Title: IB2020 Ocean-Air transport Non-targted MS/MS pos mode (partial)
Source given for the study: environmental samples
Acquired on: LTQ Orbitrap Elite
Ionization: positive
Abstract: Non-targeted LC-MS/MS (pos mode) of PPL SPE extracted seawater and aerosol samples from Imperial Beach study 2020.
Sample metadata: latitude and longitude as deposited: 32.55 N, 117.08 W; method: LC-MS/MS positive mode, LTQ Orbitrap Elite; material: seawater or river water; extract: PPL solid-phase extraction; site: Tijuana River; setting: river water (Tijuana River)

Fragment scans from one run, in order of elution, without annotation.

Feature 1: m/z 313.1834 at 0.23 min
s (> 33 %): 313.1802,91.0538 | m (8–33 %): 71.0852,85.1007,57.0695,159.0107,185.0262,105.0694,295.1697,171.0105,199.0424,177.0213 | w (≤ 8 %): 185.0955,253.0859,119.0850,133.1008,295.2035,267.1748

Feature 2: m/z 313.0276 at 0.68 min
s (> 33 %): 313.0258,233.0692,251.0798 | w (≤ 8 %): 207.0535,231.0539,163.0274

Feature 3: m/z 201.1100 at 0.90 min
s (> 33 %): 139.0723 | m (8–33 %): 201.1076

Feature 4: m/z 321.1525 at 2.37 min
s (> 33 %): 321.1510,303.1411 | m (8–33 %): 304.1450

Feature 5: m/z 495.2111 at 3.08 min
s (> 33 %): 139.0725,477.1932,333.1495,213.1969,89.0593,196.1683,72.0806,120.0803,86.0962,247.0567,432.1651,215.0539,121.8317,151.9424,400.2867,445.8507,247.0202,157.1750

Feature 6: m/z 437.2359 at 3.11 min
s (> 33 %): 437.2385 | w (≤ 8 %): 419.1836,419.1398,339.1349,391.1932,265.1168,84.0800,393.1629,377.1693,130.0856,401.1334,317.1501,365.1469,101.0592,115.0746,70.0645,306.1425,357.1438

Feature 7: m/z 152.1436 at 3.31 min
s (> 33 %): 152.1427,135.1163

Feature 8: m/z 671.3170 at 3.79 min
s (> 33 %): 212.1175,212.2003,213.1210,213.2034 | w (≤ 8 %): 169.0756,89.0594,133.0856,215.1397,503.2220,84.0806,533.3447,259.2025,287.1382,465.7868,289.6868,495.9999,472.6639

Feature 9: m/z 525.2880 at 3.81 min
s (> 33 %): 525.2864 | w (≤ 8 %): 503.2939

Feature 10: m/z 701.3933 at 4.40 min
s (> 33 %): 701.3900 | w (≤ 8 %): 701.5410

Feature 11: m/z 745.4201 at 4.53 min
s (> 33 %): 745.4162 | w (≤ 8 %): 745.5831

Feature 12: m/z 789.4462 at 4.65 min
s (> 33 %): 789.4418 | w (≤ 8 %): 789.6224

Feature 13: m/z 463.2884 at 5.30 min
s (> 33 %): 463.2946 | m (8–33 %): 463.2416

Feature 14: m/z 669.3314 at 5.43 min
s (> 33 %): 669.3281

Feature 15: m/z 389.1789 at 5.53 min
s (> 33 %): 389.1765 | m (8–33 %): 389.2133 | w (≤ 8 %): 389.2511

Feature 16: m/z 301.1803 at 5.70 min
s (> 33 %): 283.1689,301.1815,121.0644 | m (8–33 %): 265.1581,149.0957,173.0958,256.2265,147.0801,135.0801,187.1113,97.0643,201.1271 | w (≤ 8 %): 239.1429,163.1116,161.0960,238.2165,257.1518,157.1003

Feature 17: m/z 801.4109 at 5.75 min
s (> 33 %): 801.3970

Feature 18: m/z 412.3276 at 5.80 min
s (> 33 %): 394.2009

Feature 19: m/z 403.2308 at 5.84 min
s (> 33 %): 403.2350 | m (8–33 %): 331.2083 | w (≤ 8 %): 345.1874

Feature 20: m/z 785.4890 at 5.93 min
s (> 33 %): 785.4840

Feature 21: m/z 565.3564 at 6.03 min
s (> 33 %): 565.3569 | m (8–33 %): 565.2888 | w (≤ 8 %): 565.4630

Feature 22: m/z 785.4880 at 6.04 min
s (> 33 %): 785.4844 | w (≤ 8 %): 785.6642,785.6126

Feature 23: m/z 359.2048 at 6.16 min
s (> 33 %): 359.2025 | w (≤ 8 %): 160.9731

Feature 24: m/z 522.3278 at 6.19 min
s (> 33 %): 522.3345 | w (≤ 8 %): 91.0536,87.0436,133.0857,89.0595

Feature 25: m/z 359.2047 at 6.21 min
s (> 33 %): 359.2032,359.1683

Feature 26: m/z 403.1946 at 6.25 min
s (> 33 %): 403.1900 | w (≤ 8 %): 375.0695

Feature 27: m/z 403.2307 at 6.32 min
s (> 33 %): 403.2340 | w (≤ 8 %): 330.2269

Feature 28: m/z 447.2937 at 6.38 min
s (> 33 %): 447.2951 | m (8–33 %): 447.2068

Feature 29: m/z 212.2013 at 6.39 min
s (> 33 %): 212.2007 | w (≤ 8 %): 155.1427

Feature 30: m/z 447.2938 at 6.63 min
s (> 33 %): 447.2922 | m (8–33 %): 446.2810
